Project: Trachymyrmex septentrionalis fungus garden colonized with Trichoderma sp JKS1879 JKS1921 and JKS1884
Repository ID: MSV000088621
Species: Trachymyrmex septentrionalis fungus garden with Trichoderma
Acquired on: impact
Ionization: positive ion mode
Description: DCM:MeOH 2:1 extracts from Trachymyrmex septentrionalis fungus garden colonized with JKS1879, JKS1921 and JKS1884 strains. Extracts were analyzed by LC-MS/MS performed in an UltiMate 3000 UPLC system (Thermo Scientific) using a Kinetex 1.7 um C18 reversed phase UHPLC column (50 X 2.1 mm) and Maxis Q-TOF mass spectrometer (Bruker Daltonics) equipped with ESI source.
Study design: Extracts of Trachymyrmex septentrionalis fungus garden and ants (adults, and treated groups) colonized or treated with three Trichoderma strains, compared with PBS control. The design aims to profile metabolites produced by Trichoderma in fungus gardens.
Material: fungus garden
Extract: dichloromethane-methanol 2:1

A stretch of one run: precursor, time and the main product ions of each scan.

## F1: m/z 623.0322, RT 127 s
m=540.0055 h=1.00 / m=623.0327 h=0.84 / m=477.9893 h=0.35 / m=558.0173 h=0.30 / m=475.9939 h=0.25 / m=393.9696 h=0.23 / m=455.9868 h=0.21 / m=413.9765 h=0.15 / m=415.9735 h=0.13 / m=541.0074 h=0.12 / m=331.9532 h=0.11 / m=351.9588 h=0.08 / m=289.9428 h=0.07 / m=457.9831 h=0.07 / m=290.9264 h=0.05 / m=478.9878 h=0.05 / m=373.9647 h=0.04 / m=291.9391 h=0.04 / m=269.9352 h=0.04 / m=329.9562 h=0.04 / m=395.9679 h=0.04 / m=333.9498 h=0.04 / m=353.9558 h=0.04 / m=204.9771 h=0.04 / m=559.0172 h=0.04 / m=287.9478 h=0.04 / m=311.9476 h=0.03

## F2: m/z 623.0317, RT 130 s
m=540.0059 h=1.00 / m=623.0315 h=0.94 / m=477.9873 h=0.39 / m=558.0160 h=0.35 / m=393.9694 h=0.24 / m=475.9917 h=0.22 / m=455.9873 h=0.21 / m=413.9754 h=0.15 / m=415.9707 h=0.14 / m=541.0092 h=0.12 / m=331.9520 h=0.12 / m=351.9597 h=0.09 / m=289.9441 h=0.08 / m=457.9830 h=0.07 / m=333.9483 h=0.04 / m=290.9299 h=0.04 / m=478.9869 h=0.04 / m=329.9560 h=0.04 / m=287.9469 h=0.04 / m=291.9386 h=0.04 / m=353.9531 h=0.04 / m=373.9645 h=0.04 / m=245.9362 h=0.04 / m=395.9688 h=0.04 / m=269.9365 h=0.03

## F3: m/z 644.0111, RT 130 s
m=644.0109 h=1.00 / m=602.0245 h=0.58 / m=637.9714 h=0.11 / m=582.0234 h=0.10 / m=603.0399 h=0.09 / m=455.9986 h=0.08 / m=442.1492 h=0.07 / m=136.0499 h=0.07 / m=159.1157 h=0.07 / m=444.0116 h=0.07 / m=425.1863 h=0.06 / m=143.0537 h=0.06 / m=324.1325 h=0.06 / m=501.9742 h=0.06 / m=443.2412 h=0.06 / m=380.1794 h=0.06 / m=423.0949 h=0.06 / m=173.1343 h=0.05 / m=376.1481 h=0.05 / m=377.1644 h=0.05 / m=247.0922 h=0.05 / m=370.1665 h=0.05 / m=422.8816 h=0.05 / m=640.9993 h=0.05 / m=132.1075 h=0.05

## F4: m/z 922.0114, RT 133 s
m=922.0159 h=1.00 / m=644.0076 h=0.08 / m=301.0758 h=0.06 / m=263.0836 h=0.05 / m=602.0052 h=0.05 / m=225.0783 h=0.05 / m=319.0717 h=0.04 / m=700.1885 h=0.04 / m=196.1062 h=0.04 / m=302.0905 h=0.04 / m=621.8896 h=0.04 / m=607.1694 h=0.04 / m=546.4805 h=0.04 / m=733.2914 h=0.04 / m=586.1825 h=0.04 / m=291.1589 h=0.04 / m=425.2476 h=0.04 / m=589.1229 h=0.03

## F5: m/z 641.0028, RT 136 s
m=602.0215 h=1.00 / m=310.1704 h=0.16 / m=603.0244 h=0.16 / m=622.0222 h=0.13 / m=253.0672 h=0.12 / m=582.0667 h=0.11 / m=640.9990 h=0.11 / m=377.1124 h=0.10 / m=215.0101 h=0.09 / m=329.0526 h=0.09 / m=313.2053 h=0.08 / m=341.2180 h=0.08 / m=189.0830 h=0.08 / m=214.1238 h=0.08 / m=371.9477 h=0.07 / m=213.1198 h=0.07 / m=244.1704 h=0.07 / m=405.0415 h=0.07 / m=598.2223 h=0.07 / m=314.0229 h=0.07 / m=340.1811 h=0.07 / m=395.9785 h=0.07 / m=438.1122 h=0.07 / m=585.2051 h=0.07 / m=328.1754 h=0.07 / m=360.1746 h=0.06 / m=378.1374 h=0.06

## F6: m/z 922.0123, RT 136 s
m=922.0181 h=1.00 / m=301.0729 h=0.40 / m=302.0742 h=0.13 / m=451.1449 h=0.05 / m=203.1438 h=0.05 / m=332.1149 h=0.05 / m=835.1275 h=0.05 / m=683.4618 h=0.05 / m=660.3148 h=0.04 / m=669.4899 h=0.04 / m=685.6339 h=0.04 / m=303.1986 h=0.04 / m=305.1237 h=0.04 / m=920.2221 h=0.04 / m=287.1337 h=0.04 / m=301.1284 h=0.04 / m=687.6013 h=0.04 / m=830.1265 h=0.04 / m=303.0858 h=0.03 / m=405.4653 h=0.03 / m=453.0919 h=0.03

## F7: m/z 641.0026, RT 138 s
m=602.0190 h=1.00 / m=603.0284 h=0.22 / m=517.9943 h=0.15 / m=213.1168 h=0.11 / m=540.0114 h=0.11 / m=403.0043 h=0.09 / m=640.9937 h=0.08 / m=346.9984 h=0.08 / m=189.0960 h=0.08 / m=582.0162 h=0.08 / m=406.1527 h=0.08 / m=215.1324 h=0.08 / m=540.9871 h=0.07 / m=424.1678 h=0.07 / m=332.0709 h=0.07 / m=228.1282 h=0.07 / m=396.0741 h=0.07 / m=173.0430 h=0.07 / m=357.2203 h=0.07 / m=604.2300 h=0.07 / m=120.0810 h=0.07 / m=290.0660 h=0.06 / m=329.0627 h=0.06 / m=191.1331 h=0.06 / m=315.1053 h=0.06 / m=355.2219 h=0.06

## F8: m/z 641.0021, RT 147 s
m=602.0225 h=1.00 / m=603.0295 h=0.30 / m=213.1213 h=0.22 / m=213.1368 h=0.21 / m=152.0508 h=0.14 / m=272.1865 h=0.13 / m=294.0498 h=0.13 / m=401.0566 h=0.13 / m=551.1643 h=0.13 / m=187.1102 h=0.12 / m=255.1470 h=0.12 / m=259.1018 h=0.12 / m=263.1379 h=0.12 / m=201.1253 h=0.12 / m=357.2226 h=0.12 / m=433.7145 h=0.12 / m=460.1549 h=0.12 / m=357.1275 h=0.12 / m=365.1365 h=0.12 / m=230.1133 h=0.12 / m=505.2645 h=0.11 / m=587.0679 h=0.11 / m=539.9948 h=0.11 / m=563.2305 h=0.11 / m=573.1923 h=0.11 / m=159.0971 h=0.11 / m=326.1721 h=0.11 / m=384.2253 h=0.11 / m=600.9708 h=0.11 / m=242.1504 h=0.10 / m=245.1800 h=0.10 / m=255.1115 h=0.10 / m=468.1776 h=0.10 / m=517.9094 h=0.10 / m=574.5434 h=0.10 / m=265.1248 h=0.10

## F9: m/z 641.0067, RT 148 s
m=602.0246 h=1.00 / m=641.0031 h=0.48 / m=215.1029 h=0.42 / m=603.0284 h=0.22 / m=341.1477 h=0.22 / m=213.1251 h=0.20 / m=214.1308 h=0.19 / m=195.0983 h=0.19 / m=243.1109 h=0.19 / m=281.0943 h=0.17 / m=325.1609 h=0.17 / m=245.1862 h=0.17 / m=351.1711 h=0.17 / m=333.0842 h=0.17 / m=430.2048 h=0.17 / m=110.0833 h=0.16 / m=228.0701 h=0.16 / m=297.1653 h=0.16 / m=302.0869 h=0.16 / m=432.2299 h=0.16 / m=200.0440 h=0.16 / m=312.1243 h=0.16 / m=152.0599 h=0.15 / m=118.9882 h=0.15 / m=343.1043 h=0.15 / m=182.0607 h=0.15 / m=415.1273 h=0.15 / m=326.1689 h=0.15 / m=439.1454 h=0.14 / m=248.1435 h=0.14 / m=256.1270 h=0.14 / m=156.0813 h=0.14 / m=245.1264 h=0.14 / m=365.1129 h=0.14 / m=181.0424 h=0.13 / m=332.1031 h=0.13

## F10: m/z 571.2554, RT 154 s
m=301.0718 h=1.00 / m=293.1717 h=0.60 / m=302.0725 h=0.17 / m=294.1703 h=0.09 / m=291.1530 h=0.06 / m=226.0283 h=0.06 / m=303.0722 h=0.06 / m=213.1217 h=0.06 / m=156.0805 h=0.05 / m=136.0774 h=0.04 / m=291.1138 h=0.04 / m=213.0840 h=0.04 / m=115.0463 h=0.04 / m=200.1415 h=0.04 / m=362.1907 h=0.04 / m=276.1459 h=0.04 / m=309.1476 h=0.04 / m=237.1015 h=0.03 / m=277.1037 h=0.03 / m=262.1267 h=0.03 / m=213.1597 h=0.03

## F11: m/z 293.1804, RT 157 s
m=202.1092 h=1.00 / m=102.0940 h=0.17 / m=123.1218 h=0.15 / m=145.0538 h=0.14 / m=203.1128 h=0.09 / m=128.1094 h=0.05 / m=223.0427 h=0.05 / m=136.0756 h=0.04 / m=162.0766 h=0.04 / m=291.1565 h=0.04 / m=116.0758 h=0.04 / m=180.0694 h=0.03 / m=124.1273 h=0.03 / m=193.1439 h=0.03 / m=228.1262 h=0.03 / m=103.1010 h=0.03 / m=201.1221 h=0.03

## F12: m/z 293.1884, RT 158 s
m=202.1089 h=1.00 / m=123.1210 h=0.37 / m=102.0952 h=0.30 / m=145.0502 h=0.16 / m=203.1093 h=0.12 / m=193.1416 h=0.08 / m=136.0789 h=0.07 / m=228.1275 h=0.06 / m=223.0528 h=0.05 / m=110.0757 h=0.04 / m=275.1608 h=0.04 / m=149.0804 h=0.04 / m=175.1226 h=0.04 / m=145.1058 h=0.04 / m=291.1593 h=0.04 / m=243.1099 h=0.04 / m=107.0322 h=0.03 / m=180.0959 h=0.03 / m=213.1374 h=0.03 / m=181.0849 h=0.03 / m=162.0782 h=0.03 / m=119.0507 h=0.03 / m=234.0582 h=0.03 / m=237.0772 h=0.03 / m=103.0995 h=0.03 / m=123.0485 h=0.03

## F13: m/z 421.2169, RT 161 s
m=133.0527 h=1.00 / m=276.1436 h=0.93 / m=262.1279 h=0.32 / m=258.1340 h=0.30 / m=144.1049 h=0.23 / m=277.1459 h=0.16 / m=136.0799 h=0.09 / m=243.1703 h=0.08 / m=120.0872 h=0.07 / m=134.0567 h=0.07 / m=364.1618 h=0.05 / m=293.1156 h=0.05 / m=141.1080 h=0.05 / m=149.0816 h=0.05 / m=244.1194 h=0.05 / m=240.1267 h=0.04 / m=98.1046 h=0.04 / m=200.0724 h=0.04 / m=421.2111 h=0.04 / m=230.1372 h=0.04 / m=116.0747 h=0.04 / m=130.0704 h=0.04 / m=115.0380 h=0.04 / m=278.1577 h=0.04 / m=127.0389 h=0.04 / m=216.1264 h=0.04 / m=141.0647 h=0.04 / m=201.1078 h=0.04 / m=132.1056 h=0.03 / m=209.1257 h=0.03 / m=99.1070 h=0.03 / m=98.0292 h=0.03

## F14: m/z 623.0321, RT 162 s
m=623.0317 h=1.00 / m=540.0056 h=0.95 / m=477.9884 h=0.34 / m=558.0153 h=0.31 / m=393.9690 h=0.22 / m=475.9911 h=0.21 / m=455.9861 h=0.16 / m=413.9755 h=0.14 / m=415.9711 h=0.12 / m=541.0107 h=0.12 / m=331.9517 h=0.09 / m=351.9583 h=0.08 / m=457.9833 h=0.06 / m=289.9433 h=0.06 / m=395.9661 h=0.05 / m=559.0207 h=0.05 / m=478.9881 h=0.04 / m=353.9566 h=0.04 / m=290.9264 h=0.04 / m=373.9635 h=0.04

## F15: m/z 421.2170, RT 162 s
m=133.0538 h=1.00 / m=262.1290 h=0.74 / m=144.1069 h=0.42 / m=276.1424 h=0.39 / m=244.1167 h=0.21 / m=421.2116 h=0.15 / m=98.1034 h=0.13 / m=134.0548 h=0.10 / m=263.1306 h=0.10 / m=161.0486 h=0.09 / m=159.0928 h=0.09 / m=363.1579 h=0.08 / m=141.1051 h=0.08 / m=227.1449 h=0.07 / m=120.0809 h=0.07 / m=211.0608 h=0.07 / m=261.1152 h=0.07 / m=160.0963 h=0.06 / m=195.0523 h=0.06 / m=204.0681 h=0.06 / m=207.1230 h=0.06 / m=187.0837 h=0.06 / m=136.0816 h=0.06 / m=173.0909 h=0.06 / m=225.1204 h=0.06 / m=230.1460 h=0.06 / m=401.1358 h=0.06 / m=171.0691 h=0.06 / m=257.1907 h=0.06 / m=329.1161 h=0.05 / m=226.1142 h=0.05 / m=174.1227 h=0.05 / m=220.0974 h=0.05 / m=258.1286 h=0.05 / m=148.0510 h=0.05 / m=277.1439 h=0.05

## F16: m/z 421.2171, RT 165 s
m=133.0526 h=1.00 / m=262.1278 h=0.90 / m=144.1039 h=0.36 / m=276.1452 h=0.25 / m=258.1317 h=0.22 / m=244.1186 h=0.18 / m=263.1297 h=0.16 / m=136.0787 h=0.14 / m=130.0919 h=0.13 / m=159.0912 h=0.13 / m=145.1068 h=0.12 / m=289.1161 h=0.09 / m=141.1054 h=0.09 / m=216.1180 h=0.07 / m=161.0465 h=0.07 / m=245.1262 h=0.07 / m=130.0714 h=0.07 / m=120.0847 h=0.06 / m=115.0429 h=0.05 / m=310.0495 h=0.05 / m=192.1046 h=0.05 / m=227.1518 h=0.05 / m=202.1120 h=0.05 / m=231.1326 h=0.05 / m=260.0402 h=0.05 / m=277.1567 h=0.05 / m=363.1718 h=0.05 / m=121.0872 h=0.05 / m=221.0863 h=0.04 / m=123.0485 h=0.04 / m=213.1313 h=0.04 / m=243.1684 h=0.04 / m=176.0844 h=0.04 / m=364.1646 h=0.04 / m=160.0760 h=0.04 / m=167.0830 h=0.04

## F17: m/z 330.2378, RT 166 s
m=173.1314 h=1.00 / m=166.0633 h=0.49 / m=171.1498 h=0.40 / m=237.1356 h=0.39 / m=116.1117 h=0.25 / m=110.0761 h=0.21 / m=233.1438 h=0.21 / m=261.1285 h=0.17 / m=185.1635 h=0.16 / m=231.1665 h=0.16 / m=172.1370 h=0.16 / m=220.1102 h=0.13 / m=199.1433 h=0.13 / m=238.1383 h=0.13 / m=262.1348 h=0.12 / m=164.0398 h=0.12 / m=128.1102 h=0.12 / m=148.0544 h=0.11 / m=143.1607 h=0.10 / m=245.1824 h=0.10 / m=279.1447 h=0.10 / m=213.1240 h=0.09 / m=284.0951 h=0.09 / m=209.1433 h=0.09 / m=166.0907 h=0.08 / m=118.0938 h=0.08 / m=179.0922 h=0.08 / m=201.1220 h=0.08 / m=138.0667 h=0.08 / m=195.1541 h=0.08 / m=221.1152 h=0.07 / m=164.1238 h=0.07 / m=227.1077 h=0.07 / m=186.1645 h=0.07 / m=116.0766 h=0.07 / m=119.0756 h=0.07

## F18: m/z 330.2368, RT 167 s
m=173.1313 h=1.00 / m=185.1662 h=0.35 / m=237.1346 h=0.18 / m=171.1508 h=0.17 / m=166.0634 h=0.15 / m=199.1429 h=0.14 / m=110.0760 h=0.12 / m=116.1127 h=0.11 / m=261.1361 h=0.10 / m=116.0739 h=0.10 / m=128.1078 h=0.09 / m=209.1462 h=0.08 / m=174.1338 h=0.08 / m=220.1084 h=0.08 / m=167.0676 h=0.06 / m=233.1225 h=0.06 / m=164.0470 h=0.06 / m=115.0482 h=0.06 / m=223.1588 h=0.06 / m=205.1442 h=0.05 / m=132.1059 h=0.05 / m=168.0717 h=0.05 / m=238.1398 h=0.05 / m=284.1024 h=0.05 / m=152.0740 h=0.04 / m=217.1563 h=0.04 / m=172.1344 h=0.04 / m=279.1482 h=0.04 / m=176.1139 h=0.04 / m=304.2275 h=0.04 / m=138.0981 h=0.04 / m=156.0960 h=0.04 / m=237.9991 h=0.04 / m=168.1412 h=0.04 / m=180.0277 h=0.04 / m=221.0978 h=0.03

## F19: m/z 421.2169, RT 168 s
m=262.1287 h=1.00 / m=133.0531 h=0.71 / m=244.1169 h=0.17 / m=144.1077 h=0.11 / m=263.1347 h=0.10 / m=130.0875 h=0.08 / m=243.1728 h=0.05 / m=195.0901 h=0.04 / m=264.1339 h=0.04 / m=120.0865 h=0.04 / m=226.1084 h=0.04 / m=98.1007 h=0.04 / m=245.1232 h=0.04 / m=243.0856 h=0.04 / m=136.0787 h=0.03 / m=134.0530 h=0.03 / m=178.0880 h=0.03 / m=159.0899 h=0.03

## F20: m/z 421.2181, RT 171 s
m=262.1297 h=1.00 / m=133.0530 h=0.68 / m=144.1060 h=0.57 / m=244.1210 h=0.50 / m=263.1304 h=0.27 / m=134.0535 h=0.16 / m=195.0341 h=0.12 / m=279.1342 h=0.11 / m=130.0889 h=0.11 / m=159.0954 h=0.11 / m=234.0929 h=0.09 / m=213.1235 h=0.09 / m=173.1286 h=0.09 / m=419.2233 h=0.09 / m=188.0695 h=0.08 / m=120.0836 h=0.08 / m=201.1241 h=0.08 / m=161.0430 h=0.08 / m=219.1512 h=0.08 / m=221.0926 h=0.08 / m=223.1021 h=0.08 / m=136.0742 h=0.07 / m=183.1152 h=0.07 / m=251.0929 h=0.07 / m=276.1430 h=0.07 / m=220.0996 h=0.07 / m=110.0752 h=0.07 / m=226.1056 h=0.07 / m=324.1856 h=0.07 / m=209.0955 h=0.06 / m=158.0647 h=0.06 / m=104.0763 h=0.06 / m=187.1095 h=0.06 / m=199.0764 h=0.06 / m=233.1109 h=0.06 / m=277.1524 h=0.06

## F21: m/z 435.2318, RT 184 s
m=276.1431 h=1.00 / m=133.0518 h=0.79 / m=234.1141 h=0.27 / m=258.1317 h=0.21 / m=144.1039 h=0.19 / m=191.1198 h=0.17 / m=138.0589 h=0.12 / m=132.0712 h=0.10 / m=259.1347 h=0.10 / m=213.1365 h=0.09 / m=277.1392 h=0.09 / m=219.1071 h=0.09 / m=159.0914 h=0.09 / m=267.0561 h=0.07 / m=230.1458 h=0.07 / m=433.2175 h=0.07 / m=201.1216 h=0.07 / m=120.0850 h=0.07 / m=203.0736 h=0.06 / m=356.1412 h=0.06 / m=185.0764 h=0.06 / m=134.0556 h=0.06 / m=171.0948 h=0.06 / m=196.1031 h=0.06 / m=257.1840 h=0.06 / m=193.0946 h=0.05 / m=98.1001 h=0.05 / m=274.9374 h=0.05 / m=312.1798 h=0.05 / m=264.1346 h=0.05 / m=149.1385 h=0.05 / m=149.0706 h=0.05 / m=243.1392 h=0.05 / m=254.1035 h=0.05 / m=238.1380 h=0.05 / m=270.1596 h=0.05

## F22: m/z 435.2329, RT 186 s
m=133.0530 h=1.00 / m=276.1441 h=0.74 / m=258.1325 h=0.19 / m=144.1049 h=0.16 / m=277.1456 h=0.09 / m=134.0556 h=0.04 / m=115.0431 h=0.04 / m=98.1024 h=0.04 / m=230.1415 h=0.03

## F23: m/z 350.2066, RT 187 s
m=202.1084 h=1.00 / m=157.1365 h=0.71 / m=166.0866 h=0.27 / m=120.0838 h=0.25 / m=245.1529 h=0.20 / m=216.1252 h=0.19 / m=159.0678 h=0.17 / m=237.1259 h=0.17 / m=185.1287 h=0.17 / m=145.0533 h=0.15 / m=278.1001 h=0.14 / m=228.1219 h=0.14 / m=190.0535 h=0.13 / m=123.1187 h=0.10 / m=186.1299 h=0.09 / m=250.1567 h=0.08 / m=293.1723 h=0.08 / m=192.0730 h=0.08 / m=341.2407 h=0.07 / m=134.0557 h=0.07 / m=205.0748 h=0.06 / m=272.1310 h=0.06 / m=311.1855 h=0.06 / m=259.0807 h=0.06 / m=162.0830 h=0.06 / m=164.0357 h=0.06 / m=163.0362 h=0.06 / m=191.0546 h=0.06 / m=189.1382 h=0.06 / m=285.1305 h=0.05 / m=293.1411 h=0.05 / m=143.1011 h=0.05 / m=225.0986 h=0.05 / m=348.1975 h=0.05 / m=140.1091 h=0.05 / m=233.0963 h=0.05

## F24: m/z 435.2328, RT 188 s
m=133.0529 h=1.00 / m=276.1446 h=0.84 / m=258.1344 h=0.27 / m=144.1054 h=0.17 / m=277.1473 h=0.13 / m=240.1207 h=0.06 / m=98.1009 h=0.06 / m=120.0847 h=0.05 / m=115.0417 h=0.05 / m=145.1078 h=0.04 / m=257.1841 h=0.03 / m=134.0565 h=0.03

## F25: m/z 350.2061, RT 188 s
m=202.1084 h=1.00 / m=120.0856 h=0.67 / m=216.1226 h=0.45 / m=123.1191 h=0.34 / m=157.1346 h=0.31 / m=188.0733 h=0.28 / m=145.0540 h=0.23 / m=191.1201 h=0.17 / m=166.0882 h=0.15 / m=203.1162 h=0.15 / m=237.1250 h=0.15 / m=228.1273 h=0.13 / m=99.0510 h=0.13 / m=287.1636 h=0.13 / m=159.0700 h=0.12 / m=205.0880 h=0.12 / m=278.1026 h=0.12 / m=243.1550 h=0.12 / m=245.1522 h=0.12 / m=324.2124 h=0.11 / m=190.0517 h=0.11 / m=220.1534 h=0.10 / m=170.0954 h=0.10 / m=232.0942 h=0.10 / m=157.1012 h=0.10 / m=268.0698 h=0.09 / m=186.0854 h=0.08 / m=280.9844 h=0.08 / m=206.1253 h=0.08 / m=261.1055 h=0.08 / m=217.1264 h=0.08 / m=236.1055 h=0.08 / m=246.9331 h=0.08 / m=246.0434 h=0.07 / m=129.0764 h=0.07 / m=243.0743 h=0.07

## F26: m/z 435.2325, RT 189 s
m=276.1442 h=1.00 / m=133.0530 h=0.79 / m=258.1319 h=0.19 / m=144.1074 h=0.17 / m=188.0725 h=0.15 / m=143.1231 h=0.12 / m=134.0548 h=0.10 / m=201.1231 h=0.09 / m=230.1415 h=0.09 / m=120.0860 h=0.08 / m=277.1490 h=0.08 / m=266.0792 h=0.07 / m=221.1236 h=0.07 / m=130.0692 h=0.06 / m=98.1015 h=0.06 / m=189.0746 h=0.06 / m=205.0975 h=0.06 / m=186.0269 h=0.06 / m=186.1682 h=0.05 / m=162.0809 h=0.05 / m=157.1047 h=0.05 / m=318.0899 h=0.05 / m=110.0752 h=0.04 / m=146.0607 h=0.04 / m=179.0867 h=0.04 / m=158.1205 h=0.04 / m=166.0880 h=0.04 / m=332.1800 h=0.04 / m=108.0501 h=0.04 / m=131.0594 h=0.04 / m=399.2349 h=0.03 / m=146.0466 h=0.03 / m=95.0578 h=0.03 / m=156.0813 h=0.03 / m=317.0920 h=0.03

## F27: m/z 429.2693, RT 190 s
m=173.1299 h=1.00 / m=216.1257 h=0.58 / m=120.0825 h=0.38 / m=201.1212 h=0.33 / m=188.0731 h=0.31 / m=116.0762 h=0.27 / m=136.0790 h=0.22 / m=229.1582 h=0.13 / m=162.0925 h=0.12 / m=200.0912 h=0.11 / m=159.0945 h=0.10 / m=427.2378 h=0.10 / m=201.0899 h=0.10 / m=242.1376 h=0.09 / m=159.0707 h=0.09 / m=166.0510 h=0.09 / m=217.1316 h=0.09 / m=296.1865 h=0.09 / m=185.0983 h=0.08 / m=204.0692 h=0.08 / m=190.1211 h=0.08 / m=283.0721 h=0.08 / m=187.0852 h=0.08 / m=197.1342 h=0.08 / m=144.0852 h=0.08 / m=272.0760 h=0.08 / m=317.0746 h=0.08 / m=215.1375 h=0.07 / m=164.0405 h=0.07 / m=245.1886 h=0.07 / m=279.1675 h=0.07 / m=125.0972 h=0.07 / m=236.1605 h=0.07 / m=174.1352 h=0.07 / m=203.1444 h=0.07 / m=316.1359 h=0.06

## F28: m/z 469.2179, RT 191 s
m=133.0529 h=1.00 / m=276.1448 h=0.82 / m=197.1301 h=0.30 / m=258.1319 h=0.28 / m=214.1552 h=0.24 / m=134.0603 h=0.16 / m=116.0776 h=0.14 / m=229.1530 h=0.13 / m=196.1459 h=0.13 / m=242.1508 h=0.13 / m=129.0715 h=0.10 / m=224.1409 h=0.09 / m=277.1507 h=0.09 / m=144.1048 h=0.08 / m=215.1617 h=0.07 / m=225.1362 h=0.06 / m=178.0888 h=0.06 / m=132.0835 h=0.06 / m=215.1380 h=0.06 / m=156.0865 h=0.06 / m=268.1277 h=0.06 / m=467.1801 h=0.05 / m=184.0813 h=0.05 / m=243.1344 h=0.05 / m=171.1119 h=0.05 / m=192.1063 h=0.05 / m=152.1118 h=0.04 / m=221.1167 h=0.04 / m=355.2343 h=0.04 / m=198.1318 h=0.04 / m=231.1258 h=0.04 / m=251.1080 h=0.04 / m=338.2145 h=0.04 / m=181.0682 h=0.04 / m=255.1519 h=0.04 / m=347.0338 h=0.04

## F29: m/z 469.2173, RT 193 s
m=276.1445 h=1.00 / m=133.0537 h=0.72 / m=144.1055 h=0.47 / m=258.1291 h=0.32 / m=242.1514 h=0.15 / m=214.1540 h=0.14 / m=98.1025 h=0.13 / m=178.0827 h=0.13 / m=136.0795 h=0.12 / m=229.1556 h=0.11 / m=197.1328 h=0.09 / m=192.1006 h=0.09 / m=167.1200 h=0.09 / m=230.1427 h=0.09 / m=175.0837 h=0.09 / m=277.1491 h=0.08 / m=132.0828 h=0.08 / m=243.1566 h=0.08 / m=141.1055 h=0.07 / m=215.1455 h=0.07 / m=267.1589 h=0.07 / m=174.0748 h=0.06 / m=467.2564 h=0.06 / m=230.1227 h=0.06 / m=466.2585 h=0.06 / m=99.1052 h=0.06 / m=189.1261 h=0.06 / m=115.0429 h=0.06 / m=324.1098 h=0.06 / m=182.1107 h=0.06 / m=208.0850 h=0.06 / m=225.1299 h=0.06 / m=173.1411 h=0.06 / m=192.1277 h=0.06 / m=116.0761 h=0.05 / m=223.1214 h=0.05

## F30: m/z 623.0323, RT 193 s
m=540.0051 h=1.00 / m=623.0323 h=0.94 / m=477.9884 h=0.37 / m=558.0156 h=0.34 / m=475.9926 h=0.24 / m=393.9695 h=0.23 / m=455.9865 h=0.20 / m=413.9757 h=0.16 / m=415.9721 h=0.14 / m=331.9529 h=0.13 / m=541.0081 h=0.11 / m=289.9422 h=0.07 / m=351.9594 h=0.07 / m=457.9833 h=0.06 / m=353.9556 h=0.05 / m=478.9863 h=0.05 / m=269.9376 h=0.05 / m=290.9287 h=0.04 / m=287.9488 h=0.04 / m=333.9475 h=0.04 / m=373.9645 h=0.04 / m=395.9668 h=0.04 / m=329.9581 h=0.04 / m=309.9523 h=0.04
